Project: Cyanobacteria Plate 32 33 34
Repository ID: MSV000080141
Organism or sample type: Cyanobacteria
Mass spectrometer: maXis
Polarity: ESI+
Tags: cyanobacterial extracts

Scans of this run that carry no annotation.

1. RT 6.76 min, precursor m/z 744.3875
| m/z | rel. int. |
|---|---|
| 145.068 | 1 |
| 147.047 | 5 |
| 148.047 | 1 |
| 149.049 | 2 |
| 205.081 | 2 |
| 207.097 | 1 |
| 235.098 | 1 |
| 313.274 | 1 |
| 517.346 | 1 |
| 542.304 | 1 |
| 740.432 | 7 |
| 741.433 | 5 |
| 741.834 | 1 |
| 742.436 | 2 |
| 744.389 | 100 |

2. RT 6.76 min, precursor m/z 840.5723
| m/z | rel. int. |
|---|---|
| 133.084 | 2 |
| 177.109 | 2 |
| 313.272 | 2 |
| 314.279 | 1 |
| 636.391 | 1 |
| 637.393 | 2 |
| 661.149 | 2 |
| 835.600 | 2 |
| 836.513 | 1 |
| 836.618 | 6 |
| 837.620 | 4 |
| 838.445 | 1 |
| 838.620 | 3 |
| 838.779 | 2 |
| 839.005 | 1 |
| 840.574 | 100 |

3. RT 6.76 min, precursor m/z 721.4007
| m/z | rel. int. |
|---|---|
| 103.020 | 16 |
| 105.069 | 11 |
| 117.075 | 7 |
| 133.085 | 8 |
| 145.068 | 8 |
| 147.047 | 100 |
| 161.098 | 10 |
| 165.093 | 9 |
| 191.071 | 30 |
| 235.099 | 26 |
| 239.093 | 17 |
| 239.125 | 13 |
| 279.126 | 10 |
| 313.274 | 20 |
| 321.172 | 10 |
| 322.254 | 8 |
| 365.197 | 7 |
| 477.358 | 26 |
| 479.366 | 8 |
| 499.253 | 9 |
| 541.305 | 48 |
| 542.309 | 19 |

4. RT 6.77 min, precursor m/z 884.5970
| m/z | rel. int. |
|---|---|
| 133.086 | 13 |
| 186.155 | 8 |
| 239.146 | 9 |
| 257.248 | 8 |
| 297.127 | 8 |
| 313.269 | 21 |
| 539.287 | 8 |
| 880.421 | 11 |
| 880.641 | 20 |
| 881.644 | 8 |
| 882.542 | 8 |
| 884.600 | 100 |

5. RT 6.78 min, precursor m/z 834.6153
| m/z | rel. int. |
|---|---|
| 114.128 | 1 |
| 117.088 | 2 |
| 133.086 | 41 |
| 134.089 | 3 |
| 145.102 | 2 |
| 175.098 | 1 |
| 177.112 | 9 |
| 178.115 | 2 |
| 188.053 | 3 |
| 221.137 | 1 |
| 313.272 | 4 |
| 341.305 | 1 |
| 491.376 | 1 |
| 591.347 | 2 |
| 635.388 | 13 |
| 636.391 | 5 |
| 706.364 | 1 |
| 787.471 | 1 |
| 817.588 | 2 |
| 831.438 | 7 |
| 832.439 | 5 |
| 834.616 | 100 |

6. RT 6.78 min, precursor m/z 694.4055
| m/z | rel. int. |
|---|---|
| 103.021 | 8 |
| 133.086 | 4 |
| 145.068 | 11 |
| 147.047 | 83 |
| 148.049 | 9 |
| 149.044 | 6 |
| 161.098 | 5 |
| 189.095 | 8 |
| 191.074 | 18 |
| 221.084 | 12 |
| 222.086 | 5 |
| 235.099 | 9 |
| 239.095 | 13 |
| 240.096 | 5 |
| 279.127 | 4 |
| 323.151 | 4 |
| 455.227 | 7 |
| 497.278 | 45 |
| 498.280 | 15 |
| 677.382 | 4 |
| 678.374 | 3 |
| 694.406 | 100 |

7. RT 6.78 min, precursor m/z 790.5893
| m/z | rel. int. |
|---|---|
| 133.085 | 13 |
| 134.088 | 2 |
| 175.099 | 2 |
| 177.113 | 5 |
| 183.212 | 2 |
| 188.049 | 2 |
| 265.165 | 2 |
| 309.193 | 2 |
| 313.275 | 3 |
| 463.236 | 2 |
| 503.306 | 1 |
| 573.343 | 2 |
| 585.424 | 2 |
| 591.358 | 12 |
| 592.360 | 9 |
| 593.366 | 1 |
| 773.557 | 2 |
| 774.565 | 1 |
| 787.414 | 13 |
| 788.415 | 13 |
| 788.558 | 1 |
| 790.588 | 100 |

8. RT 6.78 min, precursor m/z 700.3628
| m/z | rel. int. |
|---|---|
| 105.070 | 1 |
| 147.047 | 3 |
| 148.048 | 1 |
| 149.044 | 1 |
| 425.241 | 1 |
| 499.277 | 1 |
| 695.413 | 1 |
| 696.401 | 2 |
| 697.410 | 2 |
| 698.409 | 2 |
| 700.363 | 100 |

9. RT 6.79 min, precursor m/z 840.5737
| m/z | rel. int. |
|---|---|
| 133.084 | 3 |
| 149.097 | 2 |
| 188.053 | 2 |
| 221.145 | 2 |
| 313.277 | 4 |
| 395.294 | 2 |
| 609.260 | 3 |
| 636.401 | 2 |
| 637.390 | 4 |
| 638.392 | 2 |
| 826.403 | 2 |
| 835.625 | 2 |
| 836.624 | 9 |
| 837.622 | 6 |
| 838.402 | 2 |
| 840.574 | 100 |

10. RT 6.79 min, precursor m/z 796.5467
| m/z | rel. int. |
|---|---|
| 133.084 | 2 |
| 239.236 | 1 |
| 313.272 | 3 |
| 560.333 | 2 |
| 593.370 | 2 |
| 792.593 | 6 |
| 793.443 | 2 |
| 793.601 | 2 |
| 794.462 | 1 |
| 794.605 | 1 |
| 796.547 | 100 |

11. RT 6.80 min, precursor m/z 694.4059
| m/z | rel. int. |
|---|---|
| 103.020 | 10 |
| 133.085 | 6 |
| 145.068 | 12 |
| 147.047 | 57 |
| 148.050 | 4 |
| 149.045 | 5 |
| 161.099 | 3 |
| 189.094 | 4 |
| 191.074 | 17 |
| 221.085 | 11 |
| 222.081 | 4 |
| 235.100 | 8 |
| 239.095 | 24 |
| 240.095 | 6 |
| 279.127 | 3 |
| 323.150 | 6 |
| 455.230 | 4 |
| 497.277 | 45 |
| 498.282 | 9 |
| 499.279 | 5 |
| 659.366 | 4 |
| 694.404 | 100 |

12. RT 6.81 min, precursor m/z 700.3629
| m/z | rel. int. |
|---|---|
| 103.021 | 2 |
| 105.069 | 2 |
| 133.087 | 1 |
| 147.045 | 2 |
| 148.047 | 2 |
| 149.049 | 2 |
| 227.049 | 2 |
| 498.284 | 1 |
| 696.400 | 2 |
| 697.409 | 4 |
| 698.432 | 2 |
| 700.363 | 100 |

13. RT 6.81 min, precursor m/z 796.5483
| m/z | rel. int. |
|---|---|
| 133.084 | 2 |
| 134.091 | 2 |
| 313.278 | 2 |
| 792.591 | 5 |
| 793.594 | 3 |
| 794.601 | 2 |
| 796.549 | 100 |

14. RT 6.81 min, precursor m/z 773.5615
| m/z | rel. int. |
|---|---|
| 133.086 | 26 |
| 134.089 | 5 |
| 177.111 | 10 |
| 188.054 | 4 |
| 205.076 | 5 |
| 221.141 | 5 |
| 265.161 | 7 |
| 309.188 | 6 |
| 327.204 | 5 |
| 353.220 | 8 |
| 397.246 | 5 |
| 415.251 | 3 |
| 441.266 | 4 |
| 459.282 | 4 |
| 547.338 | 4 |
| 591.359 | 100 |
| 592.362 | 23 |
| 592.469 | 8 |
| 593.365 | 5 |
| 771.444 | 3 |
| 771.486 | 5 |
| 773.560 | 7 |

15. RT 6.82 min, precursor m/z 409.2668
| m/z | rel. int. |
|---|---|
| 131.088 | 6 |
| 133.085 | 16 |
| 166.087 | 13 |
| 175.086 | 6 |
| 177.111 | 30 |
| 188.104 | 9 |
| 232.130 | 9 |
| 253.197 | 6 |
| 285.164 | 9 |
| 307.173 | 9 |
| 307.673 | 15 |
| 318.194 | 8 |
| 393.207 | 7 |
| 407.748 | 5 |
| 409.266 | 100 |

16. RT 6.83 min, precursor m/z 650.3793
| m/z | rel. int. |
|---|---|
| 103.021 | 14 |
| 117.074 | 5 |
| 121.032 | 4 |
| 145.067 | 20 |
| 146.067 | 4 |
| 147.047 | 100 |
| 148.049 | 8 |
| 149.045 | 7 |
| 161.098 | 4 |
| 189.094 | 7 |
| 191.073 | 22 |
| 192.075 | 4 |
| 221.084 | 16 |
| 235.100 | 10 |
| 239.094 | 19 |
| 240.096 | 7 |
| 279.126 | 6 |
| 411.204 | 6 |
| 453.252 | 69 |
| 454.256 | 19 |
| 455.254 | 4 |
| 650.380 | 71 |

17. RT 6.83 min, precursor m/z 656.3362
| m/z | rel. int. |
|---|---|
| 105.070 | 7 |
| 147.046 | 2 |
| 148.047 | 2 |
| 551.308 | 2 |
| 653.380 | 4 |
| 653.420 | 2 |
| 654.380 | 2 |
| 654.424 | 2 |
| 656.337 | 100 |

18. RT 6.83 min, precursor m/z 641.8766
| m/z | rel. int. |
|---|---|
| 105.070 | 100 |
| 133.085 | 10 |
| 144.075 | 5 |
| 177.111 | 9 |
| 188.053 | 5 |
| 221.140 | 5 |
| 225.128 | 15 |
| 251.144 | 8 |
| 313.269 | 7 |
| 331.177 | 7 |
| 526.817 | 5 |
| 549.328 | 11 |
| 553.248 | 7 |
| 554.248 | 7 |
| 623.263 | 9 |
| 624.241 | 6 |
| 631.382 | 6 |
| 639.243 | 9 |
| 639.398 | 6 |
| 639.894 | 12 |
| 640.273 | 9 |
| 641.875 | 31 |

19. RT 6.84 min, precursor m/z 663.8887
| m/z | rel. int. |
|---|---|
| 103.052 | 7 |
| 105.070 | 100 |
| 106.076 | 10 |
| 111.038 | 8 |
| 131.083 | 10 |
| 133.084 | 11 |
| 166.082 | 9 |
| 208.137 | 11 |
| 225.124 | 17 |
| 232.131 | 11 |
| 251.141 | 10 |
| 287.150 | 8 |
| 329.190 | 9 |
| 419.224 | 9 |
| 551.309 | 13 |
| 603.346 | 12 |
| 653.390 | 11 |
| 660.379 | 9 |
| 661.316 | 7 |
| 661.415 | 25 |
| 661.914 | 16 |
| 663.892 | 67 |

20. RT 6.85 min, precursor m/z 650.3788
| m/z | rel. int. |
|---|---|
| 103.021 | 13 |
| 105.070 | 11 |
| 133.085 | 5 |
| 145.067 | 10 |
| 147.047 | 100 |
| 148.049 | 10 |
| 149.045 | 8 |
| 177.114 | 5 |
| 189.094 | 5 |
| 191.073 | 29 |
| 221.082 | 18 |
| 222.085 | 6 |
| 235.099 | 12 |
| 239.094 | 25 |
| 240.097 | 6 |
| 265.163 | 5 |
| 277.146 | 5 |
| 411.202 | 11 |
| 453.252 | 60 |
| 454.253 | 21 |
| 455.256 | 7 |
| 650.378 | 85 |

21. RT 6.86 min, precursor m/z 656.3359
| m/z | rel. int. |
|---|---|
| 105.071 | 9 |
| 106.072 | 2 |
| 148.045 | 2 |
| 161.096 | 2 |
| 177.108 | 2 |
| 188.051 | 2 |
| 192.078 | 2 |
| 210.119 | 3 |
| 454.259 | 2 |
| 455.252 | 1 |
| 595.276 | 2 |
| 653.383 | 7 |
| 653.415 | 6 |
| 653.504 | 2 |
| 654.373 | 2 |
| 654.417 | 3 |
| 656.336 | 100 |

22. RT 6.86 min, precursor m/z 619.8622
| m/z | rel. int. |
|---|---|
| 103.053 | 16 |
| 105.070 | 100 |
| 106.071 | 11 |
| 133.086 | 13 |
| 177.111 | 12 |
| 199.091 | 9 |
| 199.123 | 7 |
| 209.131 | 8 |
| 221.138 | 6 |
| 225.128 | 12 |
| 251.142 | 19 |
| 265.160 | 8 |
| 327.168 | 7 |
| 329.191 | 14 |
| 334.250 | 6 |
| 397.236 | 6 |
| 466.276 | 9 |
| 558.010 | 8 |
| 559.817 | 7 |
| 617.399 | 12 |
| 617.875 | 14 |
| 619.860 | 55 |

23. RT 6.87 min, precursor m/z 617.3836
| m/z | rel. int. |
|---|---|
| 105.070 | 100 |
| 106.075 | 9 |
| 115.078 | 9 |
| 177.114 | 7 |
| 209.131 | 9 |
| 225.122 | 11 |
| 254.144 | 8 |
| 254.167 | 7 |
| 265.168 | 6 |
| 276.154 | 10 |
| 329.192 | 6 |
| 556.845 | 8 |
| 557.359 | 7 |
| 559.316 | 7 |
| 599.451 | 6 |
| 609.373 | 13 |
| 613.305 | 8 |
| 614.312 | 36 |
| 614.515 | 8 |
| 615.310 | 22 |
| 615.499 | 9 |
| 617.386 | 19 |

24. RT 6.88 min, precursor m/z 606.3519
| m/z | rel. int. |
|---|---|
| 103.021 | 15 |
| 105.070 | 17 |
| 117.072 | 5 |
| 133.085 | 5 |
| 145.067 | 26 |
| 146.070 | 7 |
| 147.047 | 100 |
| 148.049 | 6 |
| 189.093 | 10 |
| 191.073 | 37 |
| 221.083 | 12 |
| 235.099 | 14 |
| 239.095 | 21 |
| 240.096 | 7 |
| 279.126 | 10 |
| 367.178 | 8 |
| 409.225 | 97 |
| 410.228 | 30 |
| 411.225 | 8 |
| 571.317 | 11 |
| 572.314 | 6 |
| 606.352 | 76 |

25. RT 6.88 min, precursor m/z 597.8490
| m/z | rel. int. |
|---|---|
| 105.070 | 100 |
| 106.073 | 12 |
| 133.086 | 10 |
| 177.114 | 13 |
| 199.088 | 6 |
| 200.096 | 5 |
| 209.113 | 4 |
| 225.125 | 6 |
| 243.150 | 7 |
| 251.143 | 10 |
| 253.155 | 5 |
| 254.152 | 5 |
| 287.151 | 5 |
| 429.212 | 5 |
| 482.806 | 5 |
| 485.277 | 8 |
| 485.770 | 6 |
| 534.829 | 6 |
| 537.800 | 10 |
| 595.371 | 5 |
| 595.873 | 10 |
| 597.849 | 35 |

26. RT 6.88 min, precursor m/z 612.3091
| m/z | rel. int. |
|---|---|
| 103.053 | 2 |
| 105.069 | 16 |
| 106.073 | 3 |
| 147.049 | 2 |
| 147.083 | 2 |
| 148.049 | 3 |
| 193.069 | 2 |
| 215.097 | 2 |
| 239.092 | 2 |
| 241.089 | 3 |
| 251.143 | 2 |
| 265.163 | 2 |
| 329.187 | 2 |
| 353.223 | 2 |
| 410.235 | 2 |
| 412.234 | 3 |
| 532.242 | 2 |
| 537.328 | 2 |
| 609.155 | 2 |
| 609.402 | 4 |
| 610.400 | 3 |
| 612.308 | 100 |

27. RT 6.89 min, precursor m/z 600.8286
| m/z | rel. int. |
|---|---|
| 103.052 | 6 |
| 105.069 | 100 |
| 106.073 | 14 |
| 133.086 | 11 |
| 168.103 | 7 |
| 177.110 | 13 |
| 185.073 | 5 |
| 209.130 | 10 |
| 225.126 | 16 |
| 251.143 | 9 |
| 253.158 | 8 |
| 265.169 | 8 |
| 373.329 | 5 |
| 375.196 | 8 |
| 419.222 | 7 |
| 485.780 | 9 |
| 496.302 | 7 |
| 567.295 | 6 |
| 597.849 | 34 |
| 598.346 | 33 |
| 598.848 | 19 |
| 600.827 | 60 |

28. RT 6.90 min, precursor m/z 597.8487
| m/z | rel. int. |
|---|---|
| 105.070 | 100 |
| 106.074 | 11 |
| 133.086 | 13 |
| 146.092 | 3 |
| 147.079 | 5 |
| 177.113 | 9 |
| 225.128 | 8 |
| 251.140 | 7 |
| 276.159 | 4 |
| 309.172 | 4 |
| 397.241 | 4 |
| 444.252 | 4 |
| 463.260 | 5 |
| 496.289 | 5 |
| 505.296 | 5 |
| 507.271 | 4 |
| 534.827 | 3 |
| 537.797 | 6 |
| 589.334 | 5 |
| 595.368 | 6 |
| 595.871 | 7 |
| 597.848 | 21 |

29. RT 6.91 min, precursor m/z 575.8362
| m/z | rel. int. |
|---|---|
| 102.049 | 4 |
| 103.053 | 4 |
| 105.070 | 100 |
| 106.073 | 10 |
| 131.087 | 3 |
| 133.084 | 5 |
| 134.089 | 3 |
| 225.127 | 5 |
| 243.121 | 4 |
| 251.142 | 7 |
| 329.193 | 4 |
| 330.195 | 5 |
| 428.218 | 3 |
| 463.253 | 3 |
| 513.317 | 3 |
| 514.768 | 3 |
| 515.296 | 5 |
| 515.790 | 5 |
| 565.852 | 4 |
| 573.361 | 3 |
| 573.862 | 5 |
| 575.836 | 37 |

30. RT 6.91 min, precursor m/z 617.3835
| m/z | rel. int. |
|---|---|
| 103.053 | 4 |
| 105.069 | 100 |
| 106.073 | 9 |
| 133.087 | 9 |
| 177.109 | 6 |
| 225.125 | 6 |
| 251.141 | 9 |
| 252.146 | 3 |
| 329.190 | 9 |
| 373.217 | 4 |
| 375.198 | 3 |
| 455.759 | 5 |
| 504.801 | 7 |
| 507.284 | 8 |
| 557.353 | 4 |
| 559.324 | 8 |
| 571.295 | 4 |
| 608.875 | 4 |
| 614.479 | 5 |
| 615.304 | 5 |
| 615.476 | 5 |
| 617.385 | 16 |

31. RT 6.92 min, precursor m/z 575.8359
| m/z | rel. int. |
|---|---|
| 103.052 | 4 |
| 105.070 | 100 |
| 106.073 | 13 |
| 133.085 | 9 |
| 144.077 | 5 |
| 177.110 | 11 |
| 221.138 | 6 |
| 225.129 | 7 |
| 251.142 | 10 |
| 253.154 | 4 |
| 311.175 | 4 |
| 327.179 | 4 |
| 330.195 | 4 |
| 373.215 | 5 |
| 413.189 | 5 |
| 431.256 | 4 |
| 463.256 | 5 |
| 511.813 | 4 |
| 564.853 | 4 |
| 567.328 | 4 |
| 573.862 | 6 |
| 575.836 | 38 |

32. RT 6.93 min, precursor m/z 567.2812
| m/z | rel. int. |
|---|---|
| 103.051 | 2 |
| 105.070 | 31 |
| 106.074 | 3 |
| 133.086 | 3 |
| 177.113 | 3 |
| 188.102 | 1 |
| 199.128 | 2 |
| 214.118 | 2 |
| 221.139 | 1 |
| 225.127 | 2 |
| 243.114 | 1 |
| 251.142 | 3 |
| 269.147 | 1 |
| 327.174 | 1 |
| 367.199 | 2 |
| 446.222 | 1 |
| 503.302 | 2 |
| 564.304 | 1 |
| 565.288 | 1 |
| 565.369 | 3 |
| 565.496 | 2 |
| 567.282 | 100 |

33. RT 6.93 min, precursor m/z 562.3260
| m/z | rel. int. |
|---|---|
| 103.020 | 13 |
| 105.070 | 45 |
| 133.085 | 14 |
| 145.067 | 37 |
| 147.048 | 49 |
| 148.052 | 11 |
| 177.110 | 8 |
| 189.094 | 18 |
| 191.070 | 16 |
| 193.071 | 10 |
| 219.121 | 7 |
| 221.090 | 9 |
| 235.100 | 12 |
| 239.096 | 15 |
| 240.094 | 9 |
| 279.125 | 7 |
| 323.155 | 8 |
| 365.197 | 100 |
| 366.200 | 22 |
| 367.201 | 19 |
| 559.754 | 8 |
| 562.323 | 29 |

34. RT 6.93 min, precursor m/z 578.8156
| m/z | rel. int. |
|---|---|
| 105.070 | 100 |
| 118.095 | 9 |
| 131.082 | 8 |
| 133.086 | 15 |
| 166.073 | 7 |
| 177.113 | 7 |
| 199.094 | 7 |
| 199.126 | 9 |
| 221.137 | 10 |
| 225.128 | 14 |
| 251.144 | 7 |
| 355.211 | 7 |
| 375.199 | 8 |
| 401.235 | 9 |
| 419.228 | 9 |
| 422.248 | 9 |
| 428.210 | 7 |
| 431.255 | 10 |
| 575.833 | 18 |
| 576.333 | 39 |
| 576.836 | 15 |
| 578.813 | 54 |

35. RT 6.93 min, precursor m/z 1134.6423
| m/z | rel. int. |
|---|---|
| 105.071 | 11 |
| 133.087 | 6 |
| 135.090 | 8 |
| 225.125 | 6 |
| 251.138 | 5 |
| 252.150 | 4 |
| 269.151 | 4 |
| 329.190 | 8 |
| 330.190 | 8 |
| 1129.688 | 13 |
| 1130.682 | 8 |
| 1131.693 | 6 |
| 1134.642 | 100 |

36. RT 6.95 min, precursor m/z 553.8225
| m/z | rel. int. |
|---|---|
| 103.055 | 4 |
| 105.070 | 100 |
| 106.074 | 15 |
| 121.065 | 5 |
| 133.085 | 7 |
| 177.112 | 6 |
| 184.109 | 4 |
| 199.088 | 3 |
| 225.129 | 8 |
| 227.132 | 3 |
| 243.119 | 4 |
| 251.142 | 6 |
| 269.152 | 3 |
| 295.170 | 3 |
| 329.184 | 4 |
| 375.200 | 7 |
| 397.248 | 4 |
| 492.274 | 4 |
| 493.265 | 7 |
| 542.835 | 5 |
| 551.334 | 3 |
| 553.819 | 32 |

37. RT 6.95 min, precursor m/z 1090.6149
| m/z | rel. int. |
|---|---|
| 105.070 | 11 |
| 132.085 | 2 |
| 133.086 | 7 |
| 175.094 | 4 |
| 209.120 | 2 |
| 223.112 | 3 |
| 225.127 | 3 |
| 226.133 | 4 |
| 251.141 | 5 |
| 252.145 | 3 |
| 287.146 | 3 |
| 327.174 | 3 |
| 329.190 | 2 |
| 330.194 | 5 |
| 373.216 | 2 |
| 1068.636 | 2 |
| 1085.654 | 7 |
| 1086.666 | 13 |
| 1087.669 | 5 |
| 1088.581 | 2 |
| 1088.648 | 6 |
| 1090.616 | 100 |

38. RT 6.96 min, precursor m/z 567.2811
| m/z | rel. int. |
|---|---|
| 103.056 | 9 |
| 105.070 | 100 |
| 106.072 | 10 |
| 131.084 | 4 |
| 133.084 | 10 |
| 147.049 | 5 |
| 147.077 | 7 |
| 155.097 | 4 |
| 177.111 | 4 |
| 209.131 | 4 |
| 221.137 | 7 |
| 225.128 | 6 |
| 251.144 | 7 |
| 265.164 | 4 |
| 269.151 | 4 |
| 309.194 | 5 |
| 329.183 | 4 |
| 368.216 | 4 |
| 373.216 | 6 |
| 476.214 | 5 |
| 565.369 | 4 |
| 567.281 | 55 |

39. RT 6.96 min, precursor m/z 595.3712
| m/z | rel. int. |
|---|---|
| 103.054 | 2 |
| 105.070 | 19 |
| 106.074 | 2 |
| 133.085 | 19 |
| 177.112 | 11 |
| 221.137 | 7 |
| 225.127 | 3 |
| 251.140 | 7 |
| 265.165 | 3 |
| 309.191 | 2 |
| 327.206 | 4 |
| 371.228 | 5 |
| 372.226 | 2 |
| 397.238 | 3 |
| 415.255 | 100 |
| 416.256 | 18 |
| 417.256 | 4 |
| 459.111 | 2 |
| 503.249 | 4 |
| 519.133 | 2 |
| 521.131 | 2 |

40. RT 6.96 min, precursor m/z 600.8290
| m/z | rel. int. |
|---|---|
| 105.070 | 43 |
| 106.074 | 9 |
| 121.062 | 6 |
| 131.087 | 4 |
| 133.086 | 22 |
| 177.111 | 16 |
| 221.139 | 8 |
| 265.164 | 9 |
| 327.197 | 6 |
| 415.253 | 100 |
| 416.258 | 49 |
| 417.259 | 8 |
| 461.114 | 7 |
| 520.135 | 6 |
| 521.138 | 5 |
| 522.134 | 6 |
| 597.847 | 13 |
| 598.277 | 6 |
| 598.348 | 18 |
| 598.847 | 10 |
| 599.283 | 4 |
| 600.824 | 32 |

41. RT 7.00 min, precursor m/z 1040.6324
| m/z | rel. int. |
|---|---|
| 105.070 | 50 |
| 106.071 | 5 |
| 131.084 | 10 |
| 133.086 | 45 |
| 134.090 | 5 |
| 175.097 | 5 |
| 177.111 | 14 |
| 209.115 | 6 |
| 225.127 | 23 |
| 226.131 | 7 |
| 251.142 | 23 |
| 253.159 | 8 |
| 254.160 | 7 |
| 269.154 | 5 |
| 313.182 | 5 |
| 327.175 | 7 |
| 329.190 | 48 |
| 330.191 | 8 |
| 371.199 | 5 |
| 373.216 | 12 |
| 477.279 | 6 |
| 1040.631 | 100 |

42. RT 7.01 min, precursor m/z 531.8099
| m/z | rel. int. |
|---|---|
| 103.051 | 6 |
| 105.070 | 100 |
| 106.072 | 6 |
| 133.084 | 16 |
| 147.083 | 4 |
| 177.115 | 6 |
| 183.097 | 4 |
| 221.136 | 10 |
| 225.129 | 5 |
| 243.120 | 5 |
| 251.141 | 5 |
| 269.152 | 5 |
| 329.191 | 7 |
| 373.213 | 4 |
| 419.229 | 5 |
| 461.262 | 5 |
| 477.280 | 5 |
| 531.809 | 17 |

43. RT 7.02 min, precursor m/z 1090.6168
| m/z | rel. int. |
|---|---|
| 105.069 | 5 |
| 121.063 | 3 |
| 133.087 | 7 |
| 225.129 | 4 |
| 250.132 | 4 |
| 251.142 | 3 |
| 277.156 | 2 |
| 328.183 | 2 |
| 329.187 | 4 |
| 330.201 | 4 |
| 373.214 | 3 |
| 478.286 | 4 |
| 486.308 | 2 |
| 1085.659 | 11 |
| 1086.665 | 16 |
| 1087.665 | 5 |
| 1090.618 | 100 |

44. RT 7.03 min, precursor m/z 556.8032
| m/z | rel. int. |
|---|---|
| 105.070 | 51 |
| 106.075 | 6 |
| 133.085 | 32 |
| 155.067 | 4 |
| 177.112 | 19 |
| 178.114 | 5 |
| 183.073 | 4 |
| 221.139 | 9 |
| 283.176 | 5 |
| 287.152 | 5 |
| 327.206 | 4 |
| 353.222 | 4 |
| 371.228 | 100 |
| 372.231 | 58 |
| 373.235 | 11 |
| 375.250 | 6 |
| 479.406 | 4 |
| 553.822 | 8 |
| 554.321 | 16 |
| 554.432 | 4 |
| 554.830 | 6 |
| 556.803 | 30 |

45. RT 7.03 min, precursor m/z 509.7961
| m/z | rel. int. |
|---|---|
| 105.069 | 100 |
| 131.083 | 5 |
| 133.086 | 18 |
| 161.063 | 7 |
| 176.797 | 7 |
| 177.111 | 27 |
| 188.054 | 6 |
| 200.100 | 7 |
| 221.139 | 8 |
| 225.133 | 12 |
| 249.135 | 5 |
| 251.140 | 9 |
| 287.145 | 8 |
| 309.190 | 6 |
| 327.200 | 85 |
| 328.205 | 12 |
| 328.280 | 5 |
| 375.199 | 8 |
| 399.246 | 6 |
| 463.252 | 7 |
| 509.794 | 21 |

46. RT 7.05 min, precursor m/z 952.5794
| m/z | rel. int. |
|---|---|
| 103.053 | 3 |
| 105.070 | 41 |
| 106.074 | 4 |
| 131.084 | 7 |
| 133.085 | 22 |
| 134.086 | 3 |
| 177.111 | 12 |
| 225.127 | 17 |
| 226.130 | 3 |
| 251.143 | 16 |
| 252.147 | 5 |
| 253.157 | 6 |
| 269.155 | 3 |
| 295.166 | 4 |
| 327.173 | 9 |
| 329.190 | 21 |
| 330.192 | 8 |
| 373.219 | 7 |
| 831.492 | 3 |
| 935.545 | 7 |
| 936.558 | 5 |
| 952.582 | 100 |

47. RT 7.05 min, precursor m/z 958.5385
| m/z | rel. int. |
|---|---|
| 105.070 | 4 |
| 133.089 | 2 |
| 134.091 | 1 |
| 149.094 | 1 |
| 155.066 | 1 |
| 171.062 | 2 |
| 227.125 | 2 |
| 243.116 | 2 |
| 251.141 | 3 |
| 271.149 | 1 |
| 274.139 | 2 |
| 287.154 | 1 |
| 301.162 | 1 |
| 330.192 | 2 |
| 331.174 | 1 |
| 419.225 | 2 |
| 507.278 | 2 |
| 953.580 | 5 |
| 954.585 | 9 |
| 955.587 | 4 |
| 956.601 | 2 |
| 958.539 | 100 |

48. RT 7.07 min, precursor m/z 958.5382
| m/z | rel. int. |
|---|---|
| 105.070 | 5 |
| 106.072 | 1 |
| 177.112 | 1 |
| 185.076 | 1 |
| 199.096 | 2 |
| 225.123 | 3 |
| 227.124 | 2 |
| 251.144 | 2 |
| 252.151 | 1 |
| 259.122 | 1 |
| 276.121 | 1 |
| 313.272 | 3 |
| 329.189 | 1 |
| 375.204 | 1 |
| 391.187 | 1 |
| 419.225 | 2 |
| 479.248 | 1 |
| 953.577 | 5 |
| 954.580 | 12 |
| 955.589 | 4 |
| 956.586 | 2 |
| 958.538 | 100 |

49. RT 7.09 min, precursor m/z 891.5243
| m/z | rel. int. |
|---|---|
| 105.070 | 100 |
| 131.084 | 16 |
| 133.086 | 42 |
| 147.078 | 12 |
| 177.111 | 46 |
| 221.139 | 15 |
| 225.125 | 58 |
| 251.142 | 40 |
| 252.146 | 13 |
| 253.155 | 25 |
| 265.163 | 12 |
| 309.186 | 13 |
| 329.190 | 50 |
| 330.194 | 13 |
| 373.219 | 18 |
| 441.266 | 12 |
| 477.275 | 15 |
| 478.284 | 13 |
| 521.306 | 13 |
| 787.460 | 51 |
| 788.469 | 15 |
| 891.523 | 84 |

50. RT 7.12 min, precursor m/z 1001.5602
| m/z | rel. int. |
|---|---|
| 105.070 | 11 |
| 106.072 | 2 |
| 131.083 | 2 |
| 133.085 | 5 |
| 177.112 | 3 |
| 199.092 | 2 |
| 221.147 | 2 |
| 225.125 | 5 |
| 226.134 | 2 |
| 251.141 | 4 |
| 253.150 | 3 |
| 271.156 | 2 |
| 329.189 | 5 |
| 330.190 | 2 |
| 419.219 | 2 |
| 477.281 | 2 |
| 980.567 | 2 |
| 996.602 | 7 |
| 997.609 | 13 |
| 998.607 | 9 |
| 999.622 | 3 |
| 1001.558 | 100 |

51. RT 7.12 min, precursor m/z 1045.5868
| m/z | rel. int. |
|---|---|
| 105.070 | 9 |
| 133.086 | 6 |
| 147.082 | 4 |
| 209.130 | 5 |
| 225.126 | 6 |
| 226.137 | 7 |
| 251.140 | 5 |
| 329.190 | 11 |
| 373.207 | 5 |
| 460.302 | 6 |
| 595.324 | 4 |
| 1024.598 | 5 |
| 1040.636 | 10 |
| 1041.630 | 17 |
| 1042.635 | 17 |
| 1043.642 | 8 |
| 1045.587 | 100 |

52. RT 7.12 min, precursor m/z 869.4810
| m/z | rel. int. |
|---|---|
| 105.069 | 3 |
| 133.086 | 2 |
| 171.062 | 1 |
| 199.093 | 1 |
| 215.087 | 1 |
| 225.127 | 2 |
| 226.129 | 1 |
| 243.120 | 1 |
| 246.107 | 1 |
| 251.141 | 1 |
| 252.146 | 2 |
| 269.154 | 1 |
| 271.148 | 1 |
| 329.190 | 2 |
| 330.191 | 2 |
| 331.173 | 1 |
| 391.192 | 1 |
| 849.511 | 1 |
| 865.530 | 10 |
| 866.528 | 8 |
| 867.541 | 2 |
| 869.481 | 100 |

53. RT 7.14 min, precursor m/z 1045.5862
| m/z | rel. int. |
|---|---|
| 105.068 | 5 |
| 133.086 | 16 |
| 177.112 | 5 |
| 225.128 | 7 |
| 251.146 | 6 |
| 294.250 | 6 |
| 329.192 | 9 |
| 330.190 | 6 |
| 1040.634 | 8 |
| 1041.637 | 20 |
| 1042.633 | 11 |
| 1043.563 | 6 |
| 1043.630 | 6 |
| 1045.588 | 100 |

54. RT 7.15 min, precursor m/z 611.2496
| m/z | rel. int. |
|---|---|
| 105.070 | 8 |
| 106.074 | 11 |
| 133.086 | 31 |
| 177.113 | 25 |
| 221.137 | 22 |
| 263.200 | 6 |
| 371.216 | 7 |
| 415.254 | 100 |
| 415.324 | 7 |
| 416.261 | 12 |
| 517.224 | 12 |
| 553.240 | 7 |
| 593.232 | 9 |
| 597.456 | 13 |
| 609.270 | 11 |
| 609.333 | 10 |
| 611.253 | 17 |

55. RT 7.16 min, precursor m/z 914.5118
| m/z | rel. int. |
|---|---|
| 105.069 | 5 |
| 106.074 | 2 |
| 133.086 | 2 |
| 155.068 | 1 |
| 171.063 | 1 |
| 199.095 | 3 |
| 200.101 | 1 |
| 215.089 | 1 |
| 225.126 | 2 |
| 251.143 | 2 |
| 271.152 | 2 |
| 287.146 | 3 |
| 303.142 | 2 |
| 315.178 | 1 |
| 330.191 | 1 |
| 375.200 | 2 |
| 463.250 | 3 |
| 479.241 | 1 |
| 909.558 | 2 |
| 910.555 | 9 |
| 911.560 | 3 |
| 914.511 | 100 |

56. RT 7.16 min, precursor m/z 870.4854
| m/z | rel. int. |
|---|---|
| 105.070 | 3 |
| 134.092 | 2 |
| 171.062 | 3 |
| 199.095 | 3 |
| 215.087 | 5 |
| 229.106 | 4 |
| 232.089 | 3 |
| 243.120 | 4 |
| 262.105 | 2 |
| 271.153 | 5 |
| 287.151 | 3 |
| 329.186 | 3 |
| 331.168 | 4 |
| 391.192 | 2 |
| 419.224 | 2 |
| 420.230 | 3 |
| 435.224 | 3 |
| 865.529 | 3 |
| 866.535 | 7 |
| 867.536 | 5 |
| 868.469 | 2 |
| 870.486 | 100 |

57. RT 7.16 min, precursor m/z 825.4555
| m/z | rel. int. |
|---|---|
| 105.069 | 3 |
| 127.037 | 1 |
| 133.085 | 3 |
| 155.066 | 3 |
| 171.062 | 1 |
| 199.094 | 5 |
| 200.102 | 2 |
| 214.119 | 2 |
| 243.119 | 2 |
| 251.139 | 1 |
| 253.156 | 1 |
| 271.151 | 3 |
| 287.148 | 5 |
| 313.271 | 2 |
| 700.411 | 1 |
| 701.420 | 1 |
| 821.500 | 6 |
| 822.502 | 5 |
| 823.441 | 1 |
| 823.511 | 1 |
| 823.592 | 1 |
| 825.455 | 100 |

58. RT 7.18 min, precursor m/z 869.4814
| m/z | rel. int. |
|---|---|
| 105.070 | 3 |
| 132.091 | 1 |
| 133.085 | 3 |
| 149.094 | 1 |
| 183.102 | 1 |
| 199.094 | 3 |
| 200.099 | 1 |
| 225.126 | 1 |
| 243.118 | 1 |
| 246.108 | 1 |
| 252.148 | 1 |
| 271.152 | 2 |
| 287.147 | 2 |
| 313.274 | 1 |
| 330.193 | 1 |
| 419.220 | 1 |
| 435.216 | 2 |
| 848.506 | 1 |
| 865.528 | 12 |
| 866.534 | 6 |
| 867.532 | 3 |
| 869.482 | 100 |

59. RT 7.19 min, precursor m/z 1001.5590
| m/z | rel. int. |
|---|---|
| 105.069 | 14 |
| 106.072 | 4 |
| 127.049 | 3 |
| 133.087 | 9 |
| 149.096 | 5 |
| 175.098 | 3 |
| 225.126 | 7 |
| 251.144 | 12 |
| 252.150 | 4 |
| 313.272 | 7 |
| 327.176 | 5 |
| 329.187 | 10 |
| 330.192 | 8 |
| 375.198 | 3 |
| 479.237 | 3 |
| 551.307 | 4 |
| 996.604 | 13 |
| 997.610 | 21 |
| 998.617 | 16 |
| 999.557 | 4 |
| 999.620 | 6 |
| 1001.560 | 100 |

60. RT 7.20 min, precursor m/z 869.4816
| m/z | rel. int. |
|---|---|
| 105.070 | 4 |
| 106.074 | 1 |
| 131.087 | 1 |
| 133.086 | 2 |
| 171.062 | 1 |
| 199.094 | 1 |
| 214.120 | 1 |
| 225.126 | 2 |
| 226.129 | 1 |
| 243.119 | 1 |
| 251.142 | 1 |
| 252.145 | 1 |
| 287.142 | 1 |
| 313.274 | 1 |
| 315.178 | 1 |
| 331.175 | 2 |
| 419.225 | 1 |
| 848.502 | 1 |
| 865.528 | 6 |
| 866.531 | 4 |
| 867.530 | 2 |
| 869.482 | 100 |

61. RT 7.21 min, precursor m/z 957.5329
| m/z | rel. int. |
|---|---|
| 105.071 | 11 |
| 121.064 | 4 |
| 133.086 | 3 |
| 166.092 | 2 |
| 177.114 | 2 |
| 223.109 | 3 |
| 225.127 | 5 |
| 226.130 | 3 |
| 251.145 | 4 |
| 252.144 | 3 |
| 263.111 | 4 |
| 328.171 | 3 |
| 329.187 | 3 |
| 330.193 | 2 |
| 331.171 | 2 |
| 373.215 | 3 |
| 952.598 | 4 |
| 953.583 | 20 |
| 954.589 | 10 |
| 955.523 | 3 |
| 955.586 | 4 |
| 957.533 | 100 |

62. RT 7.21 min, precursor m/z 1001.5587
| m/z | rel. int. |
|---|---|
| 105.069 | 6 |
| 133.086 | 5 |
| 175.092 | 5 |
| 225.127 | 6 |
| 226.123 | 3 |
| 251.143 | 3 |
| 252.147 | 5 |
| 259.085 | 3 |
| 313.275 | 6 |
| 329.186 | 7 |
| 441.271 | 3 |
| 551.294 | 7 |
| 996.601 | 11 |
| 997.611 | 9 |
| 998.601 | 12 |
| 999.567 | 6 |
| 1001.559 | 100 |

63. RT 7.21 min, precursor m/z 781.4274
| m/z | rel. int. |
|---|---|
| 105.069 | 6 |
| 106.072 | 3 |
| 156.075 | 4 |
| 170.088 | 3 |
| 199.093 | 4 |
| 200.100 | 3 |
| 215.091 | 3 |
| 232.136 | 3 |
| 243.118 | 4 |
| 262.098 | 3 |
| 271.148 | 4 |
| 287.137 | 3 |
| 313.272 | 2 |
| 331.174 | 3 |
| 375.195 | 2 |
| 656.374 | 4 |
| 666.383 | 3 |
| 760.451 | 2 |
| 777.472 | 7 |
| 778.478 | 5 |
| 779.423 | 2 |
| 781.427 | 100 |
